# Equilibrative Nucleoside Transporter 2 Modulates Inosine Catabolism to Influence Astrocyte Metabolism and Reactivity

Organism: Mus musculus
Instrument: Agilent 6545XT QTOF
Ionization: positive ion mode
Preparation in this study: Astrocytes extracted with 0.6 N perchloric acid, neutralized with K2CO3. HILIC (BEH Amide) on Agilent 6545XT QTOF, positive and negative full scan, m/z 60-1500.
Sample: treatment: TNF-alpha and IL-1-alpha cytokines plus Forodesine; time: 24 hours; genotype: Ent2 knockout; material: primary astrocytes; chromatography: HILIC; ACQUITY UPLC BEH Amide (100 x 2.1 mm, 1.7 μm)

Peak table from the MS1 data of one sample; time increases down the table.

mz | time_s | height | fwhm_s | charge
736.214 | 456 | 6.5e2 | 3 | -
730.795 | 456 | 6.5e2 | 2 | -
1009.297 | 456 | 5.8e2 | 2 | -
1013.295 | 456 | 5.4e2 | 2 | -
724.503 | 456 | 5.2e2 | 3 | -
1246.870 | 456 | 5.2e2 | 2 | 2
1009.500 | 456 | 5.0e2 | 2 | -
1035.092 | 456 | 4.9e2 | 2 | -
1014.701 | 456 | 4.9e2 | 2 | -
862.581 | 456 | 4.8e2 | 2 | 2
1005.092 | 456 | 4.8e2 | 2 | -
855.413 | 456 | 4.8e2 | 2 | -
1013.896 | 456 | 4.6e2 | 2 | -
725.074 | 456 | 4.3e2 | 2 | -
747.208 | 456 | 4.3e2 | 3 | -
844.917 | 456 | 4.0e2 | 3 | 3
1034.291 | 456 | 3.4e2 | 2 | 1
623.942 | 457 | 1.1e3 | 4 | 2
721.503 | 457 | 7.0e2 | 3 | -
838.081 | 457 | 5.7e2 | 4 | 3
623.816 | 457 | 5.0e2 | 3 | -
837.913 | 457 | 4.9e2 | 3 | 3
718.786 | 457 | 4.7e2 | 3 | -
1034.894 | 457 | 4.4e2 | 3 | -
1013.096 | 457 | 4.0e2 | 3 | -
1071.585 | 457 | 3.7e2 | 4 | -
857.371 | 457 | 3.2e2 | 4 | -
780.883 | 457 | 3.2e2 | 5 | -
235.060 | 457 | 3.0e2 | 3 | -
861.268 | 457 | 2.5e2 | 3 | -
718.641 | 457 | 4.4e2 | 3 | -
952.855 | 457 | 4.3e2 | 6 | -
1071.466 | 457 | 4.2e2 | 3 | -
727.079 | 457 | 3.1e2 | 3 | -
857.470 | 458 | 3.7e2 | 3 | -
91.054 | 459 | 3.8e2 | 3 | -
116.071 | 460 | 3.3e2 | 3 | -
122.096 | 460 | 3.1e2 | 4 | -
172.181 | 460 | 3.9e2 | 8 | -
144.102 | 460 | 3.7e2 | 7 | -
218.185 | 461 | 4.6e2 | 34 | -
212.094 | 462 | 3.9e2 | 6 | -
830.922 | 462 | 5.5e2 | 4 | -
780.974 | 462 | 3.8e2 | 7 | -
712.076 | 463 | 7.5e2 | 4 | -
830.755 | 463 | 6.7e2 | 5 | -
623.443 | 463 | 4.0e2 | 2 | -
712.363 | 463 | 1.3e3 | 3 | -
712.220 | 463 | 1.1e3 | 4 | -
831.090 | 463 | 4.0e2 | 2 | -
712.506 | 464 | 7.6e2 | 4 | -
712.651 | 464 | 6.4e2 | 3 | -
125.071 | 464 | 3.4e2 | 9 | -
121.101 | 464 | 4.3e2 | 72 | -
153.091 | 464 | 2.8e2 | 8 | -
780.703 | 465 | 2.7e2 | 2 | -
482.270 | 466 | 5.5e2 | 11 | -
130.159 | 466 | 3.4e2 | 7 | -
165.054 | 466 | 2.7e2 | 4 | -
111.080 | 466 | 4.5e2 | 13 | -
155.069 | 466 | 3.2e2 | 12 | -
139.075 | 467 | 3.8e2 | 2 | -
210.196 | 468 | 2.8e2 | 5 | -
79.054 | 469 | 3.6e2 | 17 | -
375.098 | 469 | 2.7e2 | 18 | -
213.208 | 469 | 2.5e2 | 6 | -
954.189 | 469 | 4.1e2 | 10 | -
176.875 | 469 | 2.9e2 | 5 | -
147.169 | 470 | 4.7e2 | 82 | -
780.976 | 470 | 4.3e2 | 10 | -
127.074 | 470 | 4.2e2 | 17 | -
172.181 | 470 | 3.9e2 | 9 | -
90.110 | 470 | 2.9e2 | 7 | -
780.703 | 471 | 3.6e2 | 15 | -
122.096 | 471 | 3.6e2 | 4 | -
99.099 | 472 | 4.4e2 | 68 | -
251.982 | 472 | 2.9e2 | 3 | -
780.885 | 472 | 4.2e2 | 7 | -
144.102 | 472 | 4.0e2 | 16 | -
152.070 | 472 | 2.4e2 | 4 | -
205.035 | 473 | 2.5e2 | 6 | -
113.115 | 474 | 3.3e2 | 24 | -
281.048 | 474 | 2.7e2 | 5 | -
111.080 | 474 | 5.8e2 | 5 | -
100.075 | 474 | 2.8e2 | 4 | -
137.096 | 475 | 3.0e2 | 3 | -
124.085 | 475 | 2.5e2 | 6 | -
156.961 | 475 | 2.4e2 | 5 | -
206.653 | 476 | 5.9e2 | 15 | -
956.740 | 476 | 4.4e2 | 3 | -
183.101 | 476 | 2.8e2 | 3 | -
130.159 | 477 | 3.6e2 | 12 | -
780.889 | 477 | 3.4e2 | 3 | -
139.076 | 477 | 3.4e2 | 8 | -
77.038 | 478 | 5.0e2 | 431 | -
250.987 | 478 | 3.4e2 | 17 | -
952.187 | 478 | 4.5e2 | 5 | -
132.076 | 479 | 3.2e2 | 11 | -
123.117 | 479 | 3.1e2 | 3 | -
287.207 | 480 | 6.2e2 | 11 | -
122.096 | 480 | 3.4e2 | 6 | -
956.962 | 481 | 3.5e2 | 16 | -
779.793 | 482 | 1.5e3 | 23 | 1
111.080 | 482 | 5.1e2 | 4 | -
957.406 | 482 | 3.8e2 | 7 | -
714.811 | 482 | 1.0e3 | 20 | -
857.171 | 482 | 7.0e2 | 20 | 2
156.148 | 482 | 3.8e2 | 37 | -
714.728 | 483 | 1.2e3 | 19 | -
714.894 | 483 | 8.5e2 | 21 | -
1071.962 | 483 | 5.4e2 | 24 | -
781.881 | 483 | 4.1e2 | 7 | -
783.425 | 483 | 3.7e2 | 7 | -
156.961 | 483 | 2.7e2 | 4 | -
781.609 | 484 | 7.1e2 | 23 | -
714.978 | 484 | 6.2e2 | 18 | -
859.369 | 484 | 2.6e2 | 3 | -
251.982 | 484 | 2.4e2 | 4 | -
952.299 | 484 | 1.3e3 | 21 | -
779.338 | 484 | 1.3e3 | 19 | -
1071.335 | 484 | 9.2e2 | 18 | -
779.975 | 485 | 9.4e2 | 14 | -
781.518 | 485 | 6.2e2 | 14 | -
281.048 | 485 | 3.4e2 | 4 | -
779.885 | 486 | 1.2e3 | 12 | -
857.271 | 486 | 1.0e3 | 22 | 2
953.078 | 486 | 7.3e2 | 21 | -
956.851 | 486 | 4.0e2 | 17 | -
955.522 | 486 | 3.3e2 | 9 | -
1071.711 | 486 | 9.8e2 | 19 | -
954.964 | 486 | 9.2e2 | 22 | -
952.187 | 486 | 8.0e2 | 14 | 1
714.476 | 486 | 8.0e2 | 24 | -
781.700 | 486 | 6.9e2 | 12 | -
781.334 | 486 | 4.8e2 | 8 | -
781.792 | 486 | 4.2e2 | 11 | -
84.045 | 486 | 3.4e2 | 4 | -
1224.380 | 486 | 3.4e2 | 5 | -
952.968 | 487 | 1.3e3 | 16 | -
1071.460 | 487 | 1.1e3 | 19 | -
1071.585 | 487 | 1.0e3 | 19 | -
956.626 | 487 | 4.4e2 | 18 | -
1074.458 | 487 | 4.4e2 | 24 | -
714.560 | 487 | 9.1e2 | 19 | -
954.741 | 487 | 5.4e2 | 25 | 3
744.772 | 487 | 4.5e2 | 5 | -
107.086 | 487 | 3.2e2 | 3 | -
1023.557 | 487 | 3.0e2 | 3 | -
857.572 | 488 | 1.2e3 | 17 | -
714.644 | 488 | 1.1e3 | 15 | -
957.183 | 488 | 5.0e2 | 13 | -
399.347 | 488 | 4.5e2 | 159 | -
122.096 | 488 | 3.1e2 | 5 | -
112.076 | 488 | 2.9e2 | 4 | -
909.830 | 488 | 7.9e2 | 8 | -
954.853 | 488 | 6.5e2 | 23 | 3
859.569 | 488 | 5.3e2 | 15 | -
859.669 | 488 | 4.1e2 | 15 | -
1023.435 | 488 | 3.5e2 | 4 | -
1071.836 | 489 | 7.6e2 | 18 | -
781.426 | 489 | 6.5e2 | 9 | -
955.409 | 489 | 4.5e2 | 19 | -
957.519 | 489 | 4.1e2 | 2 | -
1074.083 | 489 | 4.1e2 | 17 | -
954.631 | 489 | 3.2e2 | 6 | -
857.471 | 489 | 1.2e3 | 20 | -
1074.207 | 489 | 5.4e2 | 16 | -
1074.333 | 489 | 5.2e2 | 23 | -
153.091 | 489 | 3.2e2 | 15 | -
819.148 | 490 | 5.7e2 | 6 | -
819.249 | 490 | 5.5e2 | 6 | -
909.718 | 490 | 4.9e2 | 9 | 3
818.947 | 490 | 4.3e2 | 3 | -
715.062 | 490 | 3.8e2 | 11 | -
859.468 | 490 | 3.7e2 | 6 | -
957.294 | 490 | 3.4e2 | 10 | -
183.101 | 490 | 2.7e2 | 3 | -
857.370 | 490 | 1.2e3 | 22 | -
955.298 | 490 | 6.1e2 | 25 | -
103.086 | 490 | 5.3e2 | 146 | -
1071.209 | 491 | 6.6e2 | 8 | -
910.276 | 491 | 5.4e2 | 10 | -
716.561 | 491 | 4.0e2 | 3 | -
780.067 | 491 | 3.4e2 | 3 | -
783.520 | 491 | 3.2e2 | 4 | -
375.097 | 491 | 3.0e2 | 4 | -
909.942 | 491 | 8.9e2 | 8 | -
137.097 | 491 | 2.9e2 | 5 | -
819.047 | 492 | 4.5e2 | 6 | -
818.843 | 492 | 3.5e2 | 5 | 2
910.163 | 492 | 6.8e2 | 6 | -
659.747 | 492 | 3.3e2 | 5 | -
421.328 | 492 | 2.7e2 | 3 | -
1224.521 | 493 | 3.2e2 | 7 | -
124.084 | 493 | 2.6e2 | 5 | -
84.045 | 494 | 3.3e2 | 7 | -
128.070 | 494 | 2.6e2 | 4 | -
122.096 | 494 | 3.0e2 | 10 | -
132.076 | 495 | 3.3e2 | 5 | -
140.126 | 496 | 2.9e2 | 7 | -
